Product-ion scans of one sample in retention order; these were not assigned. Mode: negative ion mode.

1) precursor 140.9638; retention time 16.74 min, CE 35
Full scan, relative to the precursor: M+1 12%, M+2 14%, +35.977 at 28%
56.9943 4
74.9922 100
75.9929 4

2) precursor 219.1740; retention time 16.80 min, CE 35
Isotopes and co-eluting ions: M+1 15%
94.9911 1
219.1741 100

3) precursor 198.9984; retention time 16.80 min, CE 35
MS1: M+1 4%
58.9923 20
68.9942 27
78.9574 4
128.9952 100
132.9830 3
146.9749 2
146.9857 14
154.9583 12
172.9751 3
176.9410 5
180.9546 2

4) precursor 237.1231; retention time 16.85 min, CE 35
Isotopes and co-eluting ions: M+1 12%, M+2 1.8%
59.0122 5
61.9867 3
78.9576 3
123.0537 2
166.0527 28
193.1330 14
237.1232 100

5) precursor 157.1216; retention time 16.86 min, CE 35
74.9921 6
78.9573 6
90.9697 100
97.0638 2
113.0590 5
157.1217 57

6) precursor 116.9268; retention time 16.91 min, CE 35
58.0754 1
60.9915 16
72.9681 6
73.0279 12
74.9425 1
74.9921 2
99.0070 2
99.9241 17
100.9243 1
116.9268 100

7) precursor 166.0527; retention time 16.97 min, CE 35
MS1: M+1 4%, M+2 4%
60.9915 2
68.9942 12
79.9557 39
80.9635 3
122.9657 5
140.9763 3
166.0526 100

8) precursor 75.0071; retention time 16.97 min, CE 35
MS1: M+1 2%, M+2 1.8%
59.9687 2
72.9916 6
75.0071 100

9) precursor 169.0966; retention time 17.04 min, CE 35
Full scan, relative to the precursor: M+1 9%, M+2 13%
62.0248 4
71.0123 7
88.0913 5
94.9918 8
125.0960 11
142.1220 12
148.9086 5
150.9377 6
169.0965 100

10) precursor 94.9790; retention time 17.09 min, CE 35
76.9684 100
94.9789 84

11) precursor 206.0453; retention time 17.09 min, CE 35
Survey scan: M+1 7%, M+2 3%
56.9942 5
74.9922 12
79.9556 6
140.9638 5
158.9743 3
166.0526 100
188.9376 7

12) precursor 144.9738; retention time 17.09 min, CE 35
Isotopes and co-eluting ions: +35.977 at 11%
56.9943 100
60.9916 14
83.0484 16
99.0409 5
100.9241 6
100.9839 11
101.0590 17

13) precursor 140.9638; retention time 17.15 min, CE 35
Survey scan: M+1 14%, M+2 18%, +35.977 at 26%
56.9942 6
60.9914 3
74.9921 100
75.9929 6
140.9640 4

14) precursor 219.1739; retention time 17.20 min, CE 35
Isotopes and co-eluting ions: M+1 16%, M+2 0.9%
219.0952 1
219.1379 1
219.1740 100
219.2191 1
219.2631 1

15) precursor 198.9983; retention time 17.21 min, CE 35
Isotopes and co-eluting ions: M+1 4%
58.9923 20
68.9942 25
74.9918 2
78.9573 3
128.9951 100
146.9857 14
154.9474 2
154.9581 11
172.9754 2
176.9404 3

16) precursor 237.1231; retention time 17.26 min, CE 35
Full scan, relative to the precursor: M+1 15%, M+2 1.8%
59.0121 2
61.0279 3
106.9721 2
166.0526 25
193.1328 15
237.1231 100

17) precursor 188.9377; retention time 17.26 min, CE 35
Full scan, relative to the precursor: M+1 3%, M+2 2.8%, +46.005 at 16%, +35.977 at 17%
56.9942 64
59.9838 12
99.0408 4
102.0544 3
114.9633 10
148.9599 15
162.9587 5
182.9401 3
188.9376 100

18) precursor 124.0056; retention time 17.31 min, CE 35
56.9481 18
124.0058 100

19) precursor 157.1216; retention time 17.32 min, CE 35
74.9920 7
78.9574 4
90.9697 100
113.0591 4
133.0160 3
157.1217 57

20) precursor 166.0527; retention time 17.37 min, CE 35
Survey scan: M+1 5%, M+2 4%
60.9916 3
68.9941 12
79.9557 38
80.9635 3
122.9658 8
140.9763 4
166.0526 100

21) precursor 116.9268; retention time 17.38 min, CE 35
59.0123 4
60.9915 30
63.0959 1
64.8835 2
72.9682 11
73.0279 21
87.0438 2
90.9696 2
99.0071 3
99.9241 19
116.9268 100

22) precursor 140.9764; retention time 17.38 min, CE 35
56.9942 6
60.9915 3
74.9922 100
75.9930 11
96.9863 2
122.9658 3

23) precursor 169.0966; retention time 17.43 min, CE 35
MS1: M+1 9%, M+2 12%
71.0120 11
125.0953 15
148.8298 5
153.0897 5
169.0963 100

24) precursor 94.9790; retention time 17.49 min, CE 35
76.9684 100
94.9789 77

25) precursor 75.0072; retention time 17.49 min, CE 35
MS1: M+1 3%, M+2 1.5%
55.9646 2
66.0018 2
72.9915 7
75.0071 100

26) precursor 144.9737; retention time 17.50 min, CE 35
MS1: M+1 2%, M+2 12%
54.9742 3
56.9942 100
60.9915 17
71.0489 3
83.0486 6
94.9518 3
99.0411 6
100.9837 15
101.0590 16

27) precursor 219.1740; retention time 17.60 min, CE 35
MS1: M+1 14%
219.0797 1
219.1008 1
219.1395 1
219.1740 100
219.2190 1
219.2592 1

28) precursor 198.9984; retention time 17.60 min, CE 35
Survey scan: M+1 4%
58.9922 20
68.9942 27
78.9575 4
128.9951 100
146.9858 16
154.9581 8
176.9398 3
192.7957 2

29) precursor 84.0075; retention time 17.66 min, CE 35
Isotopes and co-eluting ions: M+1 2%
59.2868 94
69.3902 100

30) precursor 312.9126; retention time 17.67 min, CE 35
60.9916 6
64.8959 4
74.9921 8
101.9429 4
140.9636 13
166.0527 41
167.0558 7
188.9373 52
206.9493 11
246.9281 100
247.8200 5
294.8997 11
312.9081 17

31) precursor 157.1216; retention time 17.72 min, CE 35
74.9922 6
78.9575 3
90.9697 100
90.9949 3
94.9916 2
97.0638 2
113.0589 7
133.0160 2
157.1217 69

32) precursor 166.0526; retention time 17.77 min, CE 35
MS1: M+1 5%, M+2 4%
56.9941 1
60.9915 4
68.9941 13
79.9557 36
80.9635 3
122.9658 12
140.9764 7
166.0526 100

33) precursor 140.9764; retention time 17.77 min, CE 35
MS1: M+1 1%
56.9942 9
60.9914 3
74.9921 100
75.9929 11
117.0393 2
122.9658 6

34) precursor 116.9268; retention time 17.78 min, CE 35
59.0123 4
60.9916 27
68.0923 1
71.0483 2
72.9681 9
73.0278 20
74.9922 2
99.0070 2
99.9240 21
116.9268 100

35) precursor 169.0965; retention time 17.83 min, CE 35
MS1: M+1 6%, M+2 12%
71.0122 7
116.0092 5
125.0954 14
142.1221 10
169.0966 100

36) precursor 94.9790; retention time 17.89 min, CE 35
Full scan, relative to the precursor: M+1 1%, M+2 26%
58.9703 2
76.9683 100
94.9789 81

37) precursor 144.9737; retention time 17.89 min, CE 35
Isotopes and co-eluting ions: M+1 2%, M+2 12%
56.9942 100
60.9915 13
83.0486 4
99.0409 5
100.9838 20
101.0590 6

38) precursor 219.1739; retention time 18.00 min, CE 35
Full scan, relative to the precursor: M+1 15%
219.0788 1
219.1018 1
219.1308 1
219.1389 1
219.1740 100
219.2197 1
219.2574 1

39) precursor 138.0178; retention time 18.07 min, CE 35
56.9943 37
60.9913 16
74.9921 100
78.9575 23
85.9939 5
96.9862 6
122.9659 20

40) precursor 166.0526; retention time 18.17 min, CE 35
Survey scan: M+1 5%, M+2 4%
56.9942 8
60.9915 32
68.9941 15
79.9557 32
80.9635 2
96.9865 3
114.9630 2
122.9658 96
140.9763 59
166.0526 100

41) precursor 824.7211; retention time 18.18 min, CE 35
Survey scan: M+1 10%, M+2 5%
65.9485 18
136.0754 22
160.0092 20
160.0978 24
166.0519 44
205.9004 22
612.1487 31
612.7899 100
718.7496 47
747.5153 32

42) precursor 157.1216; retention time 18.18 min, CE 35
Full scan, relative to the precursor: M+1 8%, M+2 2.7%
90.9697 96
113.0590 4
157.1216 100

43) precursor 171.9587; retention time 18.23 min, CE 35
65.9944 59
113.9237 27
154.9456 100
154.9586 81

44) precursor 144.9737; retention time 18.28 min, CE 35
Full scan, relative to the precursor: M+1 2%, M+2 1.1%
56.9942 100
60.9915 14
99.0410 4
100.9839 20

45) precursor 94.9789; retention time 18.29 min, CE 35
76.9684 100
94.9789 82

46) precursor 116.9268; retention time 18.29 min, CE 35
59.0123 4
60.9915 67
71.0484 4
72.9681 25
73.0279 37
99.0071 6
99.9244 18
116.9268 100

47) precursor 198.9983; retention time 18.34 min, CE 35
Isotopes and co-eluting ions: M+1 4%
58.9923 19
68.9940 26
78.9573 4
128.9951 100
146.9856 13
177.7986 2

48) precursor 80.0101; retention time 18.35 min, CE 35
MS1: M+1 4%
52.6994 59
59.5955 65
61.9690 100
63.3602 62
63.9608 69
73.5898 57

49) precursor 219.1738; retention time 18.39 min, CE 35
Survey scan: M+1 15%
219.0792 1
219.1024 1
219.1740 100
219.2188 1
219.2594 1

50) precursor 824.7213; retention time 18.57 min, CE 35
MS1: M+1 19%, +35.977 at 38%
58.1247 16
58.4439 17
59.7235 17
65.6605 20
91.2427 100
134.7504 25
141.1060 18
149.8110 18
234.7709 21
386.6233 21

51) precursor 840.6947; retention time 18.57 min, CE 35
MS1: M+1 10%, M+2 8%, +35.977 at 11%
109.8458 87
175.1642 91
199.8142 81
390.4335 87
481.6789 87
506.8268 98
544.9009 100
596.2656 95

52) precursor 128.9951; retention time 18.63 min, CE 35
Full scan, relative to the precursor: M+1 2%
58.9923 82
68.9941 68
85.0281 13
101.0700 4
128.9951 100

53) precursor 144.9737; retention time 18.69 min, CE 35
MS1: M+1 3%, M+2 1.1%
56.9942 100
60.9915 14
99.0410 6
100.9838 18

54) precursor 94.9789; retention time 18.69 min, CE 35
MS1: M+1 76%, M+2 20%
76.9683 100
94.9789 80

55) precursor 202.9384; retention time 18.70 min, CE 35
56.9942 100
59.9837 21
72.9681 10
99.0411 3
114.9631 22
130.9370 3
178.9324 2

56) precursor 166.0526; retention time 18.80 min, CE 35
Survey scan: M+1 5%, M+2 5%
56.9942 3
60.9915 10
68.9941 21
79.9557 34
80.9633 2
122.9658 27
140.9763 13
166.0525 100

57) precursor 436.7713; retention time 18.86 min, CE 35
72.9681 4
236.8598 100
254.8704 3

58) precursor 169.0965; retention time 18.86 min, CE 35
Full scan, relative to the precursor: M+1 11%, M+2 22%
71.0122 13
83.1084 7
116.8829 8
125.0953 18
142.1212 9
164.1357 10
169.0964 100

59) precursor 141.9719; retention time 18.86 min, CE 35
60.9914 52
68.9406 25
78.9985 52
86.0186 23
97.9628 31
97.9822 100
124.0754 26

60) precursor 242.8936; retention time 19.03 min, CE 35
58.9253 7
60.9915 100
88.9990 7
91.9656 7
154.9138 63
172.9239 18
198.9033 15

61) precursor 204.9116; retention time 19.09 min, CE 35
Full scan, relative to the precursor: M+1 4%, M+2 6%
56.9942 74
59.9837 13
72.9681 6
94.0255 2
99.0411 3
114.9632 15
120.9709 5
130.9367 4
204.9117 100

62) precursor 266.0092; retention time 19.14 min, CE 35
79.7732 3
89.5682 3
91.2405 10
91.2457 6
94.4640 3
97.6490 3
111.4801 3
166.0526 100
174.2975 3
186.8169 3
236.4583 3

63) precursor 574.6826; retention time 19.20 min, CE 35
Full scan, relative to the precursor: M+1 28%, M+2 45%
60.9915 11
72.9679 4
191.8026 6
222.1700 5
236.8600 100
374.7732 15

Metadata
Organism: Mus musculus
MS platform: Thermo Q Exactive Orbitrap
Sample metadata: material: fetal brain; time: embryonic day 18; genotype: wild type dam; treatment: 13C-glucose infusion of dam for 3 hours; health: normal pregnancy (euglycemic)
Dataset: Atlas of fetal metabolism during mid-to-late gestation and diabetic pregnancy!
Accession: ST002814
